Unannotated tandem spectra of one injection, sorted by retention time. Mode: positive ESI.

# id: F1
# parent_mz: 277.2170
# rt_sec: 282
"m/z","Relative intensity"
"97.062","33"
"105.060","60"
"113.093","84"
"163.105","55"
"166.082","100"
"174.133","94"
"177.135","41"
"177.172","51"
"178.159","37"
"190.080","37"
"191.109","67"
"201.160","70"
"205.121","43"
"213.131","72"
"231.168","35"
"233.133","38"
"251.192","47"
"261.176","53"
"275.271","45"
//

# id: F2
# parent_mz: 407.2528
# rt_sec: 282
"m/z","Relative intensity"
"110.944","6"
"123.087","6"
"135.116","7"
"139.052","25"
"161.059","5"
"167.104","5"
"177.121","6"
"185.080","8"
"191.046","6"
"195.099","5"
"211.115","5"
"215.129","15"
"277.206","5"
"308.235","7"
"319.234","5"
"350.214","5"
"361.239","5"
"365.253","5"
"389.273","5"
"405.229","7"
"405.309","7"
"407.249","100"
//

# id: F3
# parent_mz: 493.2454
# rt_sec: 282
"m/z","Relative intensity"
"93.069","9"
"144.110","10"
"151.109","8"
"165.088","11"
"173.012","9"
"173.122","8"
"177.125","8"
"189.125","10"
"209.150","9"
"250.152","12"
"267.125","9"
"295.159","7"
"303.079","7"
"307.195","12"
"322.138","8"
"329.197","7"
"351.188","11"
"353.200","8"
"441.318","8"
"490.284","12"
"491.300","21"
"493.240","100"
//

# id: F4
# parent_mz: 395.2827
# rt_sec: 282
"m/z","Relative intensity"
"85.064","42"
"97.064","47"
"109.064","47"
"139.106","36"
"169.116","53"
"177.125","53"
"183.102","40"
"211.106","38"
"211.128","39"
"214.128","42"
"214.155","41"
"265.136","50"
"265.182","50"
"272.152","44"
"293.207","39"
"351.187","45"
"359.255","72"
"373.999","42"
"377.270","45"
"379.235","62"
"393.228","75"
"395.279","100"
//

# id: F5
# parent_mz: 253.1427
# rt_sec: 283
"m/z","Relative intensity"
"85.102","15"
"135.115","8"
"139.110","6"
"143.101","14"
"149.132","7"
"175.112","8"
"214.222","10"
"219.214","9"
"237.223","7"
"253.144","100"
//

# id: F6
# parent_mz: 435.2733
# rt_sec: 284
"m/z","Relative intensity"
"83.084","8"
"113.098","6"
"129.096","10"
"143.105","7"
"182.114","6"
"189.088","6"
"193.122","8"
"212.038","7"
"250.156","7"
"274.046","7"
"277.134","6"
"307.187","8"
"325.203","7"
"327.229","7"
"330.209","9"
"343.197","8"
"361.108","7"
"391.179","8"
"395.225","8"
"419.260","8"
"432.244","9"
"435.269","100"
//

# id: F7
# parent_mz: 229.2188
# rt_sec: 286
"m/z","Relative intensity"
"88.075","100"
"95.087","37"
"111.114","64"
"149.059","95"
"167.109","69"
"171.142","24"
"192.186","45"
"214.094","64"
"229.216","65"
//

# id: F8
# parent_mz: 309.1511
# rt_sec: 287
"m/z","Relative intensity"
"95.080","6"
"132.052","6"
"137.063","10"
"161.059","9"
"162.068","27"
"170.071","7"
"171.084","5"
"172.091","5"
"188.080","8"
"216.116","11"
"217.096","5"
"229.083","12"
"235.077","7"
"236.079","7"
"249.124","10"
"251.073","5"
"253.080","6"
"255.103","8"
"267.110","6"
"277.120","7"
"291.190","8"
"309.150","100"
//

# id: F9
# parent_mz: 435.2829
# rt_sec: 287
"m/z","Relative intensity"
"121.039","6"
"125.094","9"
"133.067","6"
"165.133","5"
"170.114","6"
"221.163","6"
"231.103","10"
"250.128","6"
"252.120","6"
"255.082","7"
"287.122","5"
"300.154","8"
"313.189","6"
"317.193","5"
"319.168","6"
"333.205","6"
"348.897","6"
"391.284","6"
"417.273","9"
"432.277","6"
"433.264","32"
"435.281","100"
//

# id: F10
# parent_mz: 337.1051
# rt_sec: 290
"m/z","Relative intensity"
"93.072","5"
"97.100","5"
"119.085","3"
"125.095","4"
"151.107","4"
"155.105","7"
"169.096","6"
"179.103","4"
"193.115","4"
"199.152","3"
"215.178","4"
"217.201","5"
"223.126","7"
"225.080","3"
"259.095","5"
"263.195","4"
"279.027","5"
"293.193","3"
"295.070","4"
"317.704","5"
"335.216","100"
"335.303","4"
//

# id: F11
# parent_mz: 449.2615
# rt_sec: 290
"m/z","Relative intensity"
"109.098","4"
"121.039","8"
"127.076","4"
"162.070","4"
"165.070","4"
"175.073","7"
"183.106","4"
"192.085","4"
"193.117","4"
"203.134","4"
"241.146","4"
"251.155","3"
"255.237","5"
"266.100","3"
"278.986","3"
"282.139","4"
"429.249","4"
"431.244","18"
"432.251","4"
"447.232","6"
"447.269","6"
"449.263","100"
//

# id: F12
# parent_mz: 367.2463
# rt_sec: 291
"m/z","Relative intensity"
"99.043","13"
"147.112","15"
"153.024","7"
"165.091","15"
"167.069","9"
"170.089","10"
"205.123","6"
"211.128","9"
"222.968","5"
"237.109","7"
"253.109","11"
"289.226","8"
"295.234","10"
"308.266","10"
"318.199","7"
"319.154","3"
"329.239","3"
"331.270","14"
"347.256","6"
"365.189","15"
"365.226","8"
"367.244","100"
//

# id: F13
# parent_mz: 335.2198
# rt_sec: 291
"m/z","Relative intensity"
"110.976","2"
"119.090","3"
"120.068","2"
"163.112","2"
"164.068","2"
"167.108","3"
"173.133","3"
"181.090","3"
"193.111","3"
"194.154","2"
"207.096","2"
"215.064","2"
"215.134","4"
"225.122","2"
"280.261","2"
"295.139","2"
"316.303","3"
"317.192","2"
"319.185","2"
"333.162","3"
"333.202","6"
"335.222","100"
//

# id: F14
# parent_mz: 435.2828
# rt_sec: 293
"m/z","Relative intensity"
"107.082","22"
"139.050","46"
"195.109","25"
"209.066","21"
"211.091","25"
"225.048","23"
"227.099","21"
"233.135","26"
"249.164","24"
"251.132","25"
"261.132","21"
"265.145","22"
"279.147","27"
"293.146","31"
"316.073","27"
"387.741","23"
"397.302","29"
"400.233","24"
"403.113","35"
"417.266","36"
"433.164","31"
"433.267","100"
//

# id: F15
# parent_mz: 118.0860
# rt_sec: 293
"m/z","Relative intensity"
"116.967","11"
"118.041","15"
"118.084","100"
//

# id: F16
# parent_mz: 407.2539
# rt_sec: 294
"m/z","Relative intensity"
"99.078","3"
"101.062","2"
"113.055","3"
"119.089","5"
"121.041","18"
"125.062","3"
"131.087","3"
"171.136","3"
"191.175","3"
"205.193","3"
"212.164","3"
"213.135","3"
"231.119","3"
"269.140","2"
"273.252","2"
"275.202","2"
"315.188","2"
"360.222","2"
"389.247","11"
"390.253","3"
"391.261","3"
"407.255","100"
//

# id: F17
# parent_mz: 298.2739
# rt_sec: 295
"m/z","Relative intensity"
"127.100","15"
"145.087","11"
"149.135","12"
"157.083","12"
"183.013","14"
"204.151","15"
"211.134","16"
"214.221","25"
"239.255","15"
"243.210","11"
"250.250","11"
"257.240","19"
"258.251","24"
"261.227","24"
"267.205","12"
"271.246","12"
"279.192","20"
"280.214","12"
"280.263","100"
"281.221","19"
"281.265","46"
"298.278","87"
//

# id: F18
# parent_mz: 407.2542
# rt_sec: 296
"m/z","Relative intensity"
"121.040","24"
"122.050","10"
"169.043","8"
"171.136","17"
"175.148","13"
"195.139","8"
"198.099","9"
"202.081","7"
"221.162","7"
"225.119","8"
"243.204","8"
"245.151","8"
"256.993","7"
"277.181","11"
"335.187","7"
"367.150","7"
"367.172","11"
"389.245","31"
"393.336","8"
"405.225","21"
"405.261","39"
"407.251","100"
//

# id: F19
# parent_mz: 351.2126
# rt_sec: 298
"m/z","Relative intensity"
"107.079","12"
"159.112","28"
"179.107","20"
"197.121","30"
"222.119","14"
"231.176","19"
"238.075","19"
"255.215","18"
"268.130","20"
"272.980","20"
"274.973","21"
"277.144","14"
"289.182","13"
"289.220","16"
"291.153","16"
"291.196","15"
"298.153","17"
"316.261","17"
"332.260","14"
"333.245","19"
"349.196","69"
"351.209","100"
//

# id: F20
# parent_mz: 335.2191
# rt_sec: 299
"m/z","Relative intensity"
"95.082","70"
"97.065","72"
"99.081","85"
"126.013","92"
"127.116","93"
"185.086","100"
"189.110","53"
"189.147","49"
"219.168","69"
"223.086","28"
"232.133","77"
"291.190","57"
"291.255","92"
"295.177","32"
"316.270","64"
"317.274","65"
"319.104","51"
"319.215","70"
"333.204","43"
//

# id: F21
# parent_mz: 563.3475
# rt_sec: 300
"m/z","Relative intensity"
"99.074","5"
"113.094","7"
"191.137","5"
"195.105","5"
"233.076","6"
"239.120","6"
"247.114","6"
"250.145","6"
"261.118","6"
"277.188","6"
"291.202","5"
"293.133","6"
"298.070","5"
"317.166","5"
"318.224","5"
"341.228","5"
"345.206","7"
"365.145","5"
"447.280","5"
"504.304","5"
"561.338","19"
"563.341","100"
//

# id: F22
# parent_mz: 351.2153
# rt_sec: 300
"m/z","Relative intensity"
"121.067","13"
"141.086","14"
"149.093","14"
"172.942","8"
"176.157","18"
"179.136","14"
"185.120","8"
"199.114","12"
"233.159","15"
"238.103","11"
"244.166","12"
"259.212","18"
"267.126","18"
"277.179","9"
"291.199","10"
"292.224","10"
"333.209","8"
"334.203","10"
"349.195","43"
"349.234","30"
"349.330","7"
"351.211","100"
//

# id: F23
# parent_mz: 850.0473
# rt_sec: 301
"m/z","Relative intensity"
"166.083","10"
"191.100","15"
"207.142","13"
"245.055","12"
"245.944","9"
"248.920","9"
"251.113","10"
"269.047","12"
"276.969","9"
"283.027","9"
"305.169","12"
"338.134","9"
"507.296","12"
"563.963","15"
"655.974","14"
"675.980","40"
"693.993","9"
"807.999","100"
"809.009","37"
"847.476","16"
"848.502","16"
"850.051","83"
//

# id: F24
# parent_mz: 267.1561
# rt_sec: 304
"m/z","Relative intensity"
"97.099","18"
"167.137","9"
"223.158","8"
"238.225","5"
"249.156","9"
"249.183","11"
"251.202","6"
"251.237","10"
"267.155","100"
//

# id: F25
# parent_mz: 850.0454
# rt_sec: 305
"m/z","Relative intensity"
"184.072","11"
"185.139","8"
"200.163","12"
"227.924","11"
"304.280","8"
"311.122","9"
"350.254","11"
"363.184","7"
"371.143","7"
"389.013","11"
"489.305","11"
"563.980","24"
"583.982","14"
"675.973","11"
"676.003","9"
"808.007","100"
"808.990","13"
"809.070","18"
"847.465","17"
"847.542","13"
"848.500","8"
"850.054","74"
//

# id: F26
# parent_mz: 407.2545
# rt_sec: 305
"m/z","Relative intensity"
"115.038","3"
"121.038","16"
"123.077","4"
"139.052","8"
"139.073","2"
"175.112","3"
"185.133","4"
"227.098","2"
"245.072","2"
"246.143","2"
"251.196","2"
"334.167","2"
"347.191","2"
"367.220","2"
"374.245","3"
"387.216","2"
"388.256","2"
"389.244","24"
"390.235","4"
"405.194","3"
"405.228","2"
"407.257","100"
//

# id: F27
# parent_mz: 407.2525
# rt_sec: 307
"m/z","Relative intensity"
"129.096","22"
"132.066","16"
"133.086","14"
"167.041","15"
"169.085","14"
"179.073","13"
"181.057","16"
"189.125","15"
"196.122","20"
"213.119","17"
"259.064","13"
"269.157","13"
"281.083","17"
"331.090","13"
"337.267","16"
"339.216","18"
"375.234","14"
"385.189","17"
"389.233","13"
"390.248","13"
"405.252","14"
"407.253","100"
//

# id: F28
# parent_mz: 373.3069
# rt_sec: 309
"m/z","Relative intensity"
"81.069","4"
"121.089","2"
"149.098","3"
"149.131","3"
"149.992","2"
"173.126","2"
"185.137","3"
"205.079","2"
"237.212","2"
"241.193","2"
"245.172","3"
"254.243","100"
"255.242","16"
"256.258","4"
"273.176","3"
"277.219","3"
"296.236","3"
"321.243","4"
"331.153","5"
"355.258","4"
"371.323","3"
"373.301","81"
//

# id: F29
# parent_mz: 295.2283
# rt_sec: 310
"m/z","Relative intensity"
"95.080","29"
"107.081","24"
"109.067","22"
"113.089","26"
"121.063","28"
"121.098","24"
"123.114","20"
"133.100","22"
"151.109","41"
"161.097","30"
"167.105","58"
"177.157","22"
"189.103","22"
"229.153","23"
"233.221","28"
"243.207","27"
"249.224","28"
"259.198","35"
"275.199","30"
"277.209","100"
"279.189","65"
"279.225","28"
//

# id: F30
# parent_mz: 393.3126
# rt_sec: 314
"m/z","Relative intensity"
"121.063","11"
"125.055","12"
"163.111","17"
"195.093","9"
"221.153","11"
"230.195","10"
"231.167","12"
"245.186","10"
"246.123","16"
"263.046","15"
"268.184","9"
"269.264","10"
"292.190","11"
"330.209","11"
"335.292","9"
"336.308","17"
"345.124","25"
"353.134","9"
"357.192","14"
"359.213","10"
"373.192","9"
"393.307","100"
//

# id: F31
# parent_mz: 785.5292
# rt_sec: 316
"m/z","Relative intensity"
"89.900","9"
"99.044","12"
"150.101","10"
"193.106","7"
"199.107","14"
"214.148","9"
"268.264","35"
"279.196","9"
"287.173","15"
"291.199","9"
"316.223","9"
"349.296","8"
"371.328","100"
"372.316","11"
"378.234","9"
"390.195","9"
"393.185","12"
"521.216","13"
"562.080","11"
"748.513","7"
"783.427","10"
"785.525","9"
//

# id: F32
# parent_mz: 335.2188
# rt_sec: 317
"m/z","Relative intensity"
"107.051","6"
"133.088","7"
"153.130","6"
"187.148","4"
"189.120","5"
"198.025","5"
"229.162","3"
"237.146","5"
"271.167","4"
"275.189","6"
"277.153","5"
"294.244","4"
"295.124","8"
"300.213","4"
"301.190","10"
"317.199","9"
"333.203","5"
"333.294","2"
"335.216","100"
//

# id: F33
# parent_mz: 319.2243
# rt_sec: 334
"m/z","Relative intensity"
"91.053","15"
"107.046","12"
"117.051","13"
"135.115","19"
"161.125","13"
"167.106","15"
"191.108","13"
"215.189","12"
"217.202","11"
"240.207","8"
"251.172","17"
"253.255","18"
"263.246","12"
"273.180","10"
"274.169","8"
"282.239","19"
"295.203","8"
"295.888","24"
"300.269","13"
"301.171","16"
"301.258","11"
"319.221","100"
//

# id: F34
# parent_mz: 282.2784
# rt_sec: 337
"m/z","Relative intensity"
"97.067","14"
"97.099","10"
"121.102","27"
"135.118","13"
"155.141","11"
"177.106","10"
"179.115","14"
"225.212","11"
"228.738","5"
"233.212","13"
"241.216","10"
"252.270","10"
"263.203","18"
"265.194","16"
"282.282","100"
//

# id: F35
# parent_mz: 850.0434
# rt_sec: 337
"m/z","Relative intensity"
"161.028","6"
"175.990","4"
"192.150","4"
"228.908","9"
"230.926","4"
"236.959","5"
"245.943","5"
"247.933","5"
"291.944","6"
"317.936","5"
"340.936","3"
"359.947","6"
"482.304","3"
"543.953","5"
"563.976","9"
"625.367","3"
"635.962","5"
"655.969","4"
"675.977","14"
"808.002","100"
"808.997","19"
"850.042","42"
//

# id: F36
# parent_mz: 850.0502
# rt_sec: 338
"m/z","Relative intensity"
"110.071","3"
"167.103","4"
"227.932","7"
"228.907","6"
"244.936","3"
"248.921","5"
"285.999","5"
"299.929","4"
"319.942","7"
"320.294","4"
"377.159","3"
"431.961","4"
"432.930","4"
"432.952","5"
"543.964","6"
"563.966","9"
"583.983","4"
"675.981","16"
"807.999","100"
"809.000","24"
"847.498","3"
"850.055","30"
//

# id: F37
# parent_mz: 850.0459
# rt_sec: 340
"m/z","Relative intensity"
"179.145","6"
"202.149","5"
"215.154","4"
"228.904","5"
"267.994","4"
"279.936","4"
"347.190","5"
"387.242","5"
"411.925","4"
"431.956","8"
"451.939","7"
"534.356","5"
"543.970","6"
"563.935","5"
"563.977","4"
"662.389","4"
"675.978","26"
"676.967","4"
"807.997","100"
"808.075","5"
"809.004","19"
"850.041","29"
//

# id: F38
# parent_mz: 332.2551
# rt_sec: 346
"m/z","Relative intensity"
"90.055","26"
"101.032","6"
"149.064","6"
"151.110","4"
"161.093","5"
"170.112","4"
"181.118","4"
"222.143","4"
"254.144","6"
"255.233","7"
"256.236","4"
"258.176","4"
"272.222","100"
"273.191","4"
"273.233","11"
"274.235","3"
"293.207","4"
"301.228","6"
"310.153","5"
"312.068","6"
"314.311","5"
"328.191","4"
//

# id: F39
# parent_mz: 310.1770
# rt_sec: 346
"m/z","Relative intensity"
"83.047","10"
"111.078","15"
"151.097","13"
"171.108","17"
"173.113","12"
"177.164","14"
"188.157","10"
"193.123","100"
"223.128","5"
"239.130","8"
"261.164","9"
"265.324","6"
"267.177","8"
"268.228","12"
"275.194","10"
"291.202","10"
"293.211","41"
"293.250","9"
"302.206","7"
"303.207","11"
"308.297","13"
"310.174","13"
//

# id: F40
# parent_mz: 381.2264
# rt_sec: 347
"m/z","Relative intensity"
"102.057","9"
"142.931","9"
"160.081","11"
"160.117","11"
"193.045","13"
"193.121","12"
"203.183","15"
"207.133","9"
"211.170","12"
"231.015","11"
"253.144","8"
"255.110","9"
"259.086","10"
"290.221","11"
"305.241","7"
"316.172","15"
"323.196","7"
"361.220","8"
"361.279","9"
"365.252","13"
"379.248","43"
"381.227","100"
//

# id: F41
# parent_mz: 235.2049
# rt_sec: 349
"m/z","Relative intensity"
"95.087","46"
"111.048","19"
"124.120","18"
"127.112","19"
"137.099","38"
"147.108","22"
"161.132","36"
"217.197","100"
"224.988","8"
//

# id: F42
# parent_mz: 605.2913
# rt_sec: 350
"m/z","Relative intensity"
"137.130","5"
"171.104","5"
"211.087","5"
"213.048","5"
"314.253","5"
"315.194","6"
"331.188","20"
"335.210","7"
"337.111","7"
"349.072","5"
"349.203","8"
"349.230","5"
"365.241","5"
"485.348","20"
"505.407","5"
"506.416","6"
"525.349","6"
"525.404","11"
"526.388","6"
"602.396","6"
"603.377","15"
"605.294","100"
//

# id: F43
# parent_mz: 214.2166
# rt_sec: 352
"m/z","Relative intensity"
"111.111","10"
"139.144","12"
"179.182","8"
"189.962","13"
"195.172","14"
"214.217","100"
//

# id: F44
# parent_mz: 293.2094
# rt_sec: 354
"m/z","Relative intensity"
"133.064","71"
"135.079","44"
"155.080","44"
"165.124","47"
"169.117","41"
"177.146","100"
"180.178","23"
"184.114","51"
"224.139","83"
"235.207","53"
"272.158","73"
"275.196","56"
"291.196","72"
//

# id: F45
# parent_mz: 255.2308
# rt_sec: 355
"m/z","Relative intensity"
"95.086","69"
"97.062","30"
"101.057","36"
"105.088","32"
"112.082","42"
"121.098","40"
"125.122","27"
"126.104","44"
"129.093","32"
"139.107","43"
"171.139","41"
"177.159","39"
"178.170","54"
"209.119","76"
"213.195","31"
"215.196","27"
"218.194","43"
"219.200","35"
"236.133","42"
"237.216","100"
"238.216","25"
"239.185","30"
//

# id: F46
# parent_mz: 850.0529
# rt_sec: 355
"m/z","Relative intensity"
"175.987","7"
"242.288","3"
"245.935","8"
"248.923","5"
"299.924","3"
"341.267","3"
"409.257","3"
"411.946","3"
"421.214","3"
"422.225","5"
"451.957","4"
"528.956","3"
"543.957","5"
"563.982","3"
"655.963","3"
"675.983","7"
"676.969","3"
"695.952","3"
"808.001","100"
"809.006","17"
"810.003","4"
"850.048","42"
//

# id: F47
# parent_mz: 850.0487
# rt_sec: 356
"m/z","Relative intensity"
"159.108","3"
"175.988","3"
"209.144","3"
"228.909","3"
"244.169","3"
"248.920","4"
"257.948","3"
"299.928","8"
"319.941","8"
"339.948","4"
"341.263","6"
"442.003","3"
"449.963","3"
"452.937","5"
"523.961","8"
"543.964","3"
"563.977","7"
"675.980","21"
"808.003","100"
"808.998","15"
"810.017","5"
"850.059","41"
//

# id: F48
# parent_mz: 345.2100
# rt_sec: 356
"m/z","Relative intensity"
"91.052","8"
"95.087","11"
"105.038","18"
"106.050","18"
"113.062","9"
"139.157","8"
"163.074","100"
"164.076","10"
"165.087","7"
"169.108","14"
"173.112","12"
"175.142","7"
"177.129","6"
"235.219","9"
"240.238","8"
"243.178","10"
"253.151","7"
"267.237","8"
"325.229","8"
"327.269","14"
"343.037","8"
"343.211","8"
//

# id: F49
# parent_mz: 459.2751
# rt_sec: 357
"m/z","Relative intensity"
"95.086","20"
"97.067","16"
"99.046","22"
"123.082","28"
"141.126","16"
"147.120","17"
"165.123","19"
"176.103","20"
"177.113","18"
"190.070","22"
"190.946","17"
"195.128","24"
"236.149","62"
"239.182","18"
"287.202","17"
"319.282","100"
"320.288","32"
"363.140","17"
"363.313","92"
"364.317","19"
"381.333","20"
"459.281","34"
//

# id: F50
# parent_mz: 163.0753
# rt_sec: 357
"m/z","Relative intensity"
"105.034","42"
"111.802","2"
"163.077","100"
//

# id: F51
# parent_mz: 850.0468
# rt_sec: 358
"m/z","Relative intensity"
"175.988","5"
"245.933","6"
"247.937","4"
"299.930","4"
"319.931","8"
"359.962","4"
"385.297","6"
"391.932","3"
"431.947","4"
"451.953","4"
"501.004","4"
"543.958","5"
"561.967","3"
"563.982","9"
"635.962","4"
"655.974","4"
"675.978","16"
"676.990","3"
"695.998","3"
"808.003","100"
"809.001","16"
"850.059","29"
//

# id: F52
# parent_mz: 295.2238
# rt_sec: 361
"m/z","Relative intensity"
"109.106","12"
"111.077","9"
"163.142","12"
"167.150","12"
"171.140","10"
"177.131","11"
"177.164","23"
"179.182","11"
"193.151","6"
"217.113","6"
"231.170","10"
"237.235","15"
"250.226","9"
"251.241","8"
"255.238","27"
"259.214","10"
"275.194","13"
"278.219","15"
"279.236","19"
"293.207","21"
"293.242","8"
"295.223","100"
//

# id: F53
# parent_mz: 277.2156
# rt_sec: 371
"m/z","Relative intensity"
"95.046","53"
"97.098","28"
"109.099","50"
"111.082","50"
"121.100","25"
"124.082","35"
"135.116","33"
"151.107","23"
"151.147","29"
"153.089","100"
"160.983","25"
"167.100","42"
"169.114","33"
"171.117","22"
"173.138","38"
"243.222","33"
"254.939","38"
//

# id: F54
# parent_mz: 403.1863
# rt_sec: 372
"m/z","Relative intensity"
"80.946","2"
"105.032","13"
"163.074","100"
"164.076","14"
"165.082","3"
"173.134","3"
"179.107","3"
"179.139","2"
"211.207","2"
"219.192","2"
"229.200","3"
"248.213","3"
"291.215","2"
"323.257","2"
"343.158","3"
"344.156","5"
"355.265","2"
"385.270","3"
"399.149","2"
"401.229","4"
"401.262","2"
"401.287","4"
//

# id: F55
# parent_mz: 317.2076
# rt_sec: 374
"m/z","Relative intensity"
"95.081","6"
"109.095","5"
"127.078","6"
"149.061","21"
"197.164","5"
"235.209","5"
"247.099","4"
"253.209","4"
"257.207","11"
"263.242","3"
"263.269","6"
"281.245","3"
"297.239","5"
"299.207","6"
"300.262","6"
"315.144","4"
"317.208","100"
//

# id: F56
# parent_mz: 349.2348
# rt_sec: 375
"m/z","Relative intensity"
"81.069","7"
"95.048","5"
"191.021","5"
"195.118","5"
"209.118","6"
"214.188","5"
"250.152","5"
"251.194","7"
"287.240","5"
"289.227","8"
"308.254","6"
"329.263","6"
"330.202","5"
"333.286","4"
"347.209","7"
"349.232","100"
//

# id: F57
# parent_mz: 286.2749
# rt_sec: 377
"m/z","Relative intensity"
"76.075","9"
"95.093","1"
"111.120","1"
"123.116","1"
"139.076","1"
"139.111","1"
"167.141","1"
"181.168","1"
"207.141","1"
"211.208","2"
"217.201","2"
"228.247","1"
"231.215","1"
"244.200","1"
"249.184","1"
"253.220","1"
"267.234","5"
"268.268","19"
"269.259","3"
"270.254","1"
"284.332","1"
"286.276","100"
//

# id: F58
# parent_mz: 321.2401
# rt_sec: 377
"m/z","Relative intensity"
"107.084","13"
"109.093","11"
"151.102","5"
"159.117","32"
"200.102","6"
"214.884","6"
"259.208","5"
"275.157","9"
"275.205","10"
"277.101","8"
"277.217","11"
"282.250","6"
"302.210","8"
"303.253","3"
"305.090","7"
"305.243","9"
"305.270","12"
"319.220","64"
"319.284","12"
"321.236","100"
//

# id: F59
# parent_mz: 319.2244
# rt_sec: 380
"m/z","Relative intensity"
"170.103","5"
"171.119","8"
"177.127","7"
"203.111","8"
"207.182","6"
"214.143","9"
"245.191","6"
"249.183","8"
"254.264","7"
"259.126","5"
"261.181","8"
"263.174","8"
"267.204","5"
"275.200","5"
"277.218","5"
"299.272","7"
"301.218","51"
"302.219","22"
"303.231","14"
"317.213","11"
"317.290","14"
"319.227","100"
//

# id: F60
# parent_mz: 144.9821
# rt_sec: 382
"m/z","Relative intensity"
"121.967","36"
"127.076","14"
"131.958","3"
"144.980","100"
//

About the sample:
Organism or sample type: Homo sapiens
Instrument: maXis
Preparation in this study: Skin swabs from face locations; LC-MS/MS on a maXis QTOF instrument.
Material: facial skin swab
Time: day 14, 24 hours after use
Treatment: Colgate facial cleanser
Title: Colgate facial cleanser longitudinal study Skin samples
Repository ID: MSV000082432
